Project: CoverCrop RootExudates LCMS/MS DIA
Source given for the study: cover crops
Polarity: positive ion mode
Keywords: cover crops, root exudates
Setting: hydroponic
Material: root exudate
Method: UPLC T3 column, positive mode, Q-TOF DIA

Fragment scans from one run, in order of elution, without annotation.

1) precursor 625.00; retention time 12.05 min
Product m/z  int
284.295  1.00
279.094  0.25
201.046  0.22
285.298  0.17
100.076  0.15
124.087  0.10
443.335  0.09
457.350  0.07
98.962  0.06
301.075  0.06

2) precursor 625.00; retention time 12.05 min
Product m/z  int
284.295  1.00
201.047  0.52
279.094  0.47
100.076  0.28
124.087  0.20
443.333  0.19
285.297  0.15
457.351  0.14
487.362  0.14
399.308  0.13

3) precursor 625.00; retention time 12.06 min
Product m/z  int
279.094  1.00
284.295  0.96
201.046  0.85
100.076  0.59
124.088  0.42
443.333  0.39
457.350  0.33
487.362  0.31
399.308  0.28
98.962  0.27

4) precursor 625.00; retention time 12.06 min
Product m/z  int
201.047  1.00
279.093  0.96
100.076  0.59
124.087  0.44
443.335  0.43
284.295  0.35
487.359  0.31
496.297  0.29
457.351  0.27
98.962  0.25

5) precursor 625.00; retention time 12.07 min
Product m/z  int
279.093  1.00
201.046  0.98
100.076  0.67
124.087  0.45
443.333  0.43
457.349  0.38
496.296  0.31
98.962  0.27
487.359  0.26
301.076  0.26

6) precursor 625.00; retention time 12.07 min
Product m/z  int
279.094  1.00
201.047  0.98
100.076  0.62
124.087  0.42
443.335  0.39
457.350  0.33
487.360  0.30
496.296  0.28
413.324  0.26
98.963  0.26

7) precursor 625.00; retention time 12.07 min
Product m/z  int
201.047  1.00
279.094  0.86
100.076  0.47
124.088  0.39
443.335  0.34
457.350  0.24
487.362  0.23
98.961  0.21
399.310  0.21
413.323  0.21

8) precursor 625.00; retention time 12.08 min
Product m/z  int
201.047  1.00
279.094  0.96
100.076  0.68
443.334  0.54
124.087  0.47
487.361  0.34
457.347  0.32
399.308  0.28
98.962  0.28
413.323  0.25

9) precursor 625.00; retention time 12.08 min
Product m/z  int
279.093  1.00
201.046  0.86
100.076  0.57
443.333  0.38
124.087  0.34
457.349  0.31
487.361  0.30
413.325  0.24
301.076  0.24
399.308  0.21

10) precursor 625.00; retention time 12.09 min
Product m/z  int
279.093  1.00
201.047  0.96
100.076  0.67
124.088  0.47
443.335  0.38
457.349  0.33
298.311  0.32
487.361  0.28
98.963  0.26
413.324  0.24

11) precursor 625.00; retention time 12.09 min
Product m/z  int
201.046  1.00
279.093  0.99
100.076  0.48
124.087  0.40
298.311  0.38
443.336  0.33
457.350  0.26
399.310  0.23
487.362  0.22
413.323  0.21

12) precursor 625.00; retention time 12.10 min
Product m/z  int
279.093  1.00
201.046  0.99
298.310  0.64
100.076  0.50
124.088  0.40
443.334  0.39
457.347  0.26
487.359  0.25
301.076  0.24
583.389  0.23

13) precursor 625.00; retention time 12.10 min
Product m/z  int
279.094  1.00
201.046  0.93
298.311  0.71
100.076  0.58
443.336  0.41
124.087  0.40
457.348  0.27
399.308  0.26
98.962  0.24
301.076  0.22

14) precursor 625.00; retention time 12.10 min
Product m/z  int
201.046  1.00
279.093  0.98
298.311  0.79
100.076  0.57
124.087  0.47
443.333  0.36
457.350  0.35
487.362  0.26
583.387  0.25
301.078  0.23

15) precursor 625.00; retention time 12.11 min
Product m/z  int
201.046  1.00
279.093  0.91
298.311  0.74
100.076  0.58
124.087  0.42
443.333  0.40
457.350  0.29
487.361  0.26
413.324  0.26
98.961  0.25

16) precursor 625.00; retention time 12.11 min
Product m/z  int
279.093  1.00
201.046  0.92
298.311  0.57
100.075  0.51
124.087  0.45
443.334  0.35
457.350  0.32
487.360  0.29
583.390  0.22
399.309  0.21

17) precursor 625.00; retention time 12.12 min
Product m/z  int
201.047  1.00
279.093  0.97
100.076  0.60
443.335  0.41
124.087  0.38
298.311  0.34
487.361  0.27
583.390  0.26
457.349  0.25
399.306  0.24

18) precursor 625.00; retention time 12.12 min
Product m/z  int
201.046  1.00
279.093  0.96
100.076  0.54
124.087  0.42
443.333  0.38
457.350  0.32
583.389  0.27
487.361  0.27
399.309  0.24
98.962  0.23

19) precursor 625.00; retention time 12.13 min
Product m/z  int
201.046  1.00
279.093  0.97
100.076  0.51
124.087  0.38
443.333  0.35
457.350  0.28
301.076  0.25
487.362  0.24
413.324  0.21
399.308  0.20

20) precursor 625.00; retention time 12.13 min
Product m/z  int
279.093  1.00
201.047  0.94
100.076  0.52
124.087  0.36
443.335  0.34
485.359  0.25
487.361  0.25
457.349  0.24
95.086  0.23
301.076  0.22

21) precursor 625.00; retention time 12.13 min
Product m/z  int
201.046  1.00
279.093  0.99
100.076  0.60
485.360  0.46
124.087  0.45
319.299  0.42
443.333  0.38
95.086  0.34
457.350  0.32
487.360  0.29

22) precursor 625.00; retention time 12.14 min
Product m/z  int
279.094  1.00
201.046  0.96
485.359  0.77
319.300  0.71
100.075  0.59
95.086  0.48
443.333  0.41
124.087  0.37
109.101  0.33
601.503  0.30

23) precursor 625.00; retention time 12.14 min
Product m/z  int
485.359  1.00
279.094  0.85
201.046  0.82
319.300  0.78
100.076  0.52
95.086  0.49
124.087  0.35
443.334  0.35
109.102  0.30
487.362  0.28

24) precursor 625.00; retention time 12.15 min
Product m/z  int
485.359  1.00
279.093  0.64
319.300  0.56
201.046  0.56
95.086  0.37
100.076  0.35
486.363  0.29
109.101  0.27
443.333  0.26
124.087  0.26

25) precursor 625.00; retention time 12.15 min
Product m/z  int
485.360  1.00
201.047  0.55
279.093  0.55
319.300  0.44
100.076  0.33
95.086  0.29
486.365  0.24
124.088  0.21
443.335  0.20
109.102  0.18

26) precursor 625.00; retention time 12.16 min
Product m/z  int
485.359  1.00
201.047  0.54
279.094  0.52
319.299  0.39
100.076  0.33
486.364  0.29
124.087  0.25
95.086  0.24
522.597  0.24
487.363  0.19

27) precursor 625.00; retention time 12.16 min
Product m/z  int
485.359  1.00
279.094  0.57
201.046  0.48
522.597  0.41
100.076  0.31
486.364  0.31
319.300  0.24
124.087  0.22
443.334  0.21
95.086  0.18

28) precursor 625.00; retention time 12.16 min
Product m/z  int
485.360  1.00
201.047  0.69
522.597  0.66
279.093  0.58
100.076  0.34
486.364  0.26
443.335  0.25
124.087  0.23
606.392  0.21
523.600  0.21

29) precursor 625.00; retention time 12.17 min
Product m/z  int
522.598  1.00
485.360  0.85
279.094  0.80
201.047  0.75
606.394  0.43
100.076  0.41
523.601  0.33
443.333  0.31
124.087  0.30
606.897  0.25

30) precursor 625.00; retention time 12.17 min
Product m/z  int
522.596  1.00
279.094  0.62
201.046  0.61
606.395  0.60
485.360  0.46
100.076  0.38
606.895  0.36
523.601  0.29
443.334  0.28
124.088  0.27

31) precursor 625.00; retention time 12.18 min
Product m/z  int
522.597  1.00
606.393  0.76
279.093  0.70
201.046  0.63
100.076  0.45
606.894  0.43
584.382  0.34
523.601  0.31
124.087  0.28
443.334  0.27

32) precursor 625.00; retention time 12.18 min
Product m/z  int
522.598  1.00
606.393  0.92
279.094  0.81
201.047  0.71
584.383  0.58
606.896  0.57
100.076  0.51
124.087  0.33
523.600  0.33
584.883  0.30

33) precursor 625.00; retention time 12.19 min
Product m/z  int
606.393  1.00
522.597  0.94
279.094  0.75
201.047  0.72
584.381  0.71
606.895  0.64
100.076  0.47
312.327  0.41
584.883  0.40
124.087  0.33

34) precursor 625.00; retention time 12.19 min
Product m/z  int
584.381  1.00
606.395  0.93
522.596  0.84
201.047  0.80
279.093  0.77
606.895  0.64
312.326  0.58
100.076  0.52
584.883  0.51
443.333  0.36

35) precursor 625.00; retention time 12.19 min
Product m/z  int
584.381  1.00
279.094  0.78
201.046  0.71
606.393  0.70
312.326  0.69
522.597  0.60
584.883  0.56
562.368  0.48
100.076  0.44
606.894  0.41

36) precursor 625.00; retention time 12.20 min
Product m/z  int
584.382  1.00
312.326  0.96
279.094  0.83
201.047  0.80
562.369  0.62
584.884  0.58
606.396  0.56
522.598  0.56
100.076  0.47
562.869  0.33

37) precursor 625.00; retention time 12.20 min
Product m/z  int
312.326  1.00
584.380  0.97
201.047  0.92
279.093  0.90
562.368  0.86
100.076  0.56
584.883  0.54
522.597  0.51
562.868  0.43
606.395  0.41

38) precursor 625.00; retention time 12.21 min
Product m/z  int
312.326  1.00
562.367  0.92
279.094  0.92
201.046  0.89
584.380  0.75
562.870  0.56
100.075  0.53
584.883  0.47
540.355  0.46
443.335  0.42

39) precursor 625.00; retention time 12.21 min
Product m/z  int
279.094  1.00
562.368  0.90
312.326  0.89
201.046  0.85
584.380  0.62
100.076  0.58
562.869  0.55
540.354  0.54
124.087  0.40
584.882  0.37

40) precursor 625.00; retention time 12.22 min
Product m/z  int
562.368  1.00
279.094  0.92
201.047  0.90
540.354  0.76
312.325  0.67
100.075  0.60
562.868  0.49
124.087  0.45
443.334  0.37
540.854  0.36

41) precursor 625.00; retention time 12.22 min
Product m/z  int
279.094  1.00
201.046  0.97
540.356  0.84
562.369  0.79
100.076  0.57
312.327  0.56
562.870  0.47
443.333  0.44
124.087  0.42
540.856  0.40

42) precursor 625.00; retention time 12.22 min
Product m/z  int
279.094  1.00
201.046  0.85
540.355  0.83
100.076  0.51
562.368  0.46
518.343  0.45
540.856  0.43
443.336  0.40
124.087  0.36
312.327  0.31

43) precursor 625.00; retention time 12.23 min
Product m/z  int
201.047  1.00
279.094  1.00
540.355  0.84
518.341  0.62
100.076  0.59
540.858  0.47
124.087  0.42
242.248  0.42
562.369  0.40
443.335  0.40

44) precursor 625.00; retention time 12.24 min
Product m/z  int
279.094  1.00
201.046  0.98
518.341  0.66
100.076  0.62
540.355  0.47
443.334  0.41
124.088  0.38
242.249  0.35
496.328  0.33
518.843  0.32

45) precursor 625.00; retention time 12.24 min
Product m/z  int
201.047  1.00
279.093  0.90
518.340  0.63
100.076  0.58
124.087  0.45
443.335  0.44
496.329  0.41
457.350  0.32
487.364  0.30
540.356  0.28

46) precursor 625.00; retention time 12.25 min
Product m/z  int
279.093  1.00
201.047  0.99
100.076  0.54
518.342  0.45
496.329  0.44
443.335  0.38
124.087  0.34
207.033  0.34
469.080  0.29
487.361  0.27

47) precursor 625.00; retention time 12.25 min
Product m/z  int
279.094  1.00
201.046  0.90
100.076  0.51
496.330  0.43
124.087  0.41
443.334  0.38
469.081  0.36
207.033  0.36
518.341  0.31
457.349  0.25

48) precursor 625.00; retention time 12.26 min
Product m/z  int
279.093  1.00
201.046  0.96
100.076  0.58
124.087  0.46
443.333  0.43
496.330  0.41
207.033  0.37
469.081  0.37
457.350  0.26
474.316  0.25

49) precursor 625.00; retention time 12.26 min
Product m/z  int
279.094  1.00
201.047  0.93
100.076  0.54
443.334  0.38
124.087  0.35
496.329  0.33
469.082  0.29
207.033  0.28
457.351  0.26
474.315  0.26

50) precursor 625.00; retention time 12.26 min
Product m/z  int
201.046  1.00
279.093  0.98
100.076  0.52
124.088  0.40
443.334  0.38
457.352  0.28
474.316  0.24
207.033  0.22
487.362  0.22
399.307  0.22

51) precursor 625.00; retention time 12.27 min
Product m/z  int
279.094  1.00
201.047  0.89
100.076  0.52
443.335  0.35
124.087  0.32
457.350  0.23
487.361  0.21
290.191  0.19
474.316  0.19
301.076  0.19

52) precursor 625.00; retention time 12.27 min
Product m/z  int
279.094  1.00
201.046  0.98
100.076  0.59
443.334  0.38
124.087  0.36
457.350  0.30
399.307  0.25
290.191  0.24
413.323  0.24
369.226  0.23

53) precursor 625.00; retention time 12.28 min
Product m/z  int
279.094  1.00
201.047  0.93
100.076  0.58
124.087  0.43
443.335  0.38
290.192  0.27
399.308  0.25
457.351  0.24
487.360  0.21
562.408  0.21

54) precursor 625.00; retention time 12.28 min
Product m/z  int
201.047  1.00
279.094  0.93
100.076  0.56
124.087  0.39
443.334  0.38
457.350  0.29
290.191  0.27
487.360  0.25
399.308  0.23
562.407  0.21

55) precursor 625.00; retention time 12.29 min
Product m/z  int
201.047  1.00
279.093  0.99
100.076  0.51
124.088  0.37
443.334  0.34
487.362  0.25
457.349  0.23
290.191  0.21
358.348  0.20
399.308  0.19

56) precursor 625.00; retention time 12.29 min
Product m/z  int
201.047  1.00
279.093  0.89
100.076  0.59
124.087  0.46
443.335  0.45
457.351  0.28
399.307  0.25
487.362  0.23
290.192  0.21
413.324  0.18

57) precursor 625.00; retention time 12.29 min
Product m/z  int
279.093  1.00
201.047  0.97
100.076  0.54
443.335  0.41
124.087  0.39
457.350  0.25
487.363  0.25
301.075  0.23
290.192  0.23
413.323  0.22

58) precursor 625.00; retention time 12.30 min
Product m/z  int
279.093  1.00
201.047  0.96
100.076  0.60
124.087  0.50
443.334  0.37
487.360  0.25
457.350  0.24
301.076  0.23
399.307  0.23
413.325  0.23

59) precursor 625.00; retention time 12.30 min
Product m/z  int
279.094  1.00
201.046  0.99
100.076  0.57
124.087  0.39
443.334  0.35
487.362  0.27
457.350  0.26
399.309  0.23
301.076  0.19
304.205  0.18

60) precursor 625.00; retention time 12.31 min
Product m/z  int
279.094  1.00
201.047  0.97
100.076  0.58
443.335  0.44
124.087  0.43
457.349  0.28
552.423  0.28
399.308  0.26
487.361  0.23
550.409  0.23
